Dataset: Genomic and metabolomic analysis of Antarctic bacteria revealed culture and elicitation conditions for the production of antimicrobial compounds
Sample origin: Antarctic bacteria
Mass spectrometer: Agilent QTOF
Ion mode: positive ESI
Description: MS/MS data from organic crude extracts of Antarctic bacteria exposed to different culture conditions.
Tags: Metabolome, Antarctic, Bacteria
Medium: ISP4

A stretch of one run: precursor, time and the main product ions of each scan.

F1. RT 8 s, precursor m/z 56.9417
55.9341  100 | 56.9395  1

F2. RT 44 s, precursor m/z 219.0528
54.9840  10 | 56.9390  10 | 56.9659  100 | 57.9323  3 | 65.0359  3 | 70.9819  4 | 91.0556  9 | 92.0510  3

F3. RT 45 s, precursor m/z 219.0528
51.0251  7 | 56.9651  100 | 57.9338  6 | 58.9590  5 | 68.9637  3 | 70.9819  6 | 77.0413  14 | 82.9801  4 | 84.9581  4 | 89.0392  6 | 90.0492  7 | 128.8854  2

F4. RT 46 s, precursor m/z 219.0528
51.0197  20 | 54.9860  7 | 56.9645  100 | 60.9877  22 | 65.0352  10 | 67.0385  10 | 70.0296  12 | 72.9357  4 | 72.9974  8 | 90.0151  12 | 90.0479  10 | 104.9042  8 | 105.0681  18 | 106.0626  9

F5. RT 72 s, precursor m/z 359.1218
55.0090  62 | 80.0042  41 | 87.0328  79 | 90.0366  100 | 274.0936  5

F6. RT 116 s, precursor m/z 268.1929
53.0323  14 | 65.0309  13 | 66.0395  36 | 77.0302  32 | 80.0395  32 | 91.0428  43 | 92.0382  15 | 107.0484  23 | 117.0434  21 | 118.0519  61 | 128.0459  35 | 129.0512  13 | 139.0387  14 | 140.0389  12 | 166.0477  23 | 167.0545  100 | 168.0630  68 | 183.0685  19

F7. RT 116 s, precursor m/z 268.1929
51.0166  14 | 65.0303  34 | 66.0390  13 | 77.0304  52 | 80.0401  36 | 91.0437  35 | 92.0456  12 | 93.0475  18 | 107.0498  25 | 115.0452  18 | 117.0444  35 | 118.0516  52 | 128.0479  16 | 129.0571  21 | 143.0590  16 | 166.0477  15 | 167.0558  100 | 168.0607  75

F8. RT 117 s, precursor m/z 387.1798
51.0174  4 | 57.0272  2 | 77.0308  61 | 79.0461  42 | 80.0482  5 | 91.0443  7 | 103.0424  21 | 104.0487  5 | 105.0588  100 | 106.0629  7

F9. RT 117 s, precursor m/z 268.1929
51.0171  19 | 65.0324  30 | 66.0404  25 | 77.0317  57 | 79.0455  39 | 80.0413  36 | 91.0442  95 | 107.0492  61 | 117.0476  45 | 118.0523  83 | 128.0466  29 | 129.0542  36 | 139.0367  18 | 154.0441  21 | 167.0542  94 | 168.0622  100 | 182.0683  17 | 183.0699  22

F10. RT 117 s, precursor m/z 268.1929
65.0318  16 | 66.0392  35 | 77.0303  62 | 79.0431  16 | 80.0392  24 | 81.0462  12 | 91.0448  27 | 92.0388  24 | 107.0507  23 | 117.0428  20 | 118.0516  72 | 127.0447  13 | 128.0506  25 | 154.0483  15 | 166.0483  19 | 167.0539  100 | 168.0611  37 | 169.0657  19

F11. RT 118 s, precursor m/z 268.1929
65.0311  16 | 66.0379  29 | 77.0293  36 | 78.0308  14 | 80.0385  62 | 91.0445  35 | 92.0482  17 | 93.0460  23 | 101.0283  17 | 107.0472  38 | 118.0507  100 | 127.0361  16 | 128.0471  21 | 139.0378  15 | 166.0513  23 | 167.0527  61 | 168.0608  61 | 169.0657  18

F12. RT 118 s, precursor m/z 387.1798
51.0164  5 | 65.0288  3 | 77.0291  43 | 78.0318  2 | 79.0445  38 | 80.0507  3 | 91.0428  5 | 103.0406  27 | 105.0569  100 | 106.0614  6

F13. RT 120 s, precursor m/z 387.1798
51.0169  3 | 53.0312  2 | 65.0298  3 | 77.0304  36 | 78.0331  3 | 79.0454  34 | 91.0444  9 | 93.0592  3 | 103.0420  21 | 104.0466  2 | 105.0577  100 | 106.0612  9

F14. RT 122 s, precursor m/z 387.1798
51.0163  4 | 65.0294  2 | 77.0297  35 | 78.0310  4 | 79.0447  38 | 80.0514  3 | 91.0430  10 | 92.0447  2 | 103.0431  17 | 104.0454  3 | 105.0570  100 | 106.0608  10

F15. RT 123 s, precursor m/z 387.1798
51.0157  3 | 65.0306  3 | 72.9905  2 | 77.0297  44 | 79.0453  59 | 80.0489  2 | 91.0427  13 | 93.0589  3 | 103.0431  27 | 104.0494  2 | 105.0579  100 | 106.0605  9

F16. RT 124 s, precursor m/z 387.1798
65.0300  3 | 77.0295  56 | 78.0340  3 | 79.0453  62 | 80.0472  4 | 88.0116  5 | 91.0445  9 | 103.0424  19 | 105.0585  100 | 106.0598  8

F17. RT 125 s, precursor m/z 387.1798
51.0166  3 | 65.0302  3 | 77.0300  34 | 78.0354  4 | 79.0459  40 | 80.0476  2 | 91.0437  10 | 103.0427  20 | 104.0464  2 | 105.0585  100 | 106.0627  3

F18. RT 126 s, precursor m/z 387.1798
77.0300  51 | 78.0332  4 | 79.0451  41 | 80.0468  5 | 91.0438  6 | 103.0414  21 | 105.0585  100 | 106.0604  7 | 119.0364  2 | 287.0744  3

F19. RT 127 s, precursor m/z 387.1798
65.0303  5 | 77.0295  32 | 78.0341  2 | 79.0452  43 | 80.0482  3 | 91.0432  6 | 103.0422  14 | 105.0578  100 | 106.0604  7

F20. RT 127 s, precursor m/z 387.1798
65.0321  3 | 77.0303  46 | 78.0339  4 | 79.0456  42 | 80.0493  5 | 91.0459  6 | 103.0432  19 | 104.0474  3 | 105.0593  100 | 106.0613  11

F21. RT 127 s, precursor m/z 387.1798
51.0168  6 | 65.0308  3 | 77.0297  30 | 78.0336  2 | 79.0452  25 | 91.0447  10 | 103.0422  15 | 104.0479  2 | 105.0582  100 | 106.0606  4

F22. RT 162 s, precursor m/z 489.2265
55.0529  3 | 77.0379  10 | 79.0532  19 | 91.0535  7 | 103.0534  7 | 105.0692  100 | 106.0733  9 | 119.0480  4

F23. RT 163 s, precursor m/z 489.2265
77.0310  12 | 79.0455  19 | 91.0454  9 | 93.0596  3 | 103.0433  9 | 105.0593  100 | 106.0616  9 | 119.0345  6 | 221.0825  2

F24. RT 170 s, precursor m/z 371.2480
115.0530  2 | 156.0794  3 | 157.0863  22 | 158.0943  2 | 167.0782  2 | 181.0906  3 | 182.0954  6 | 183.0996  5 | 184.1127  10 | 185.1137  2 | 268.1093  3 | 323.1528  3 | 325.1679  9 | 326.1678  3 | 339.1837  100 | 340.1869  23 | 341.1912  6
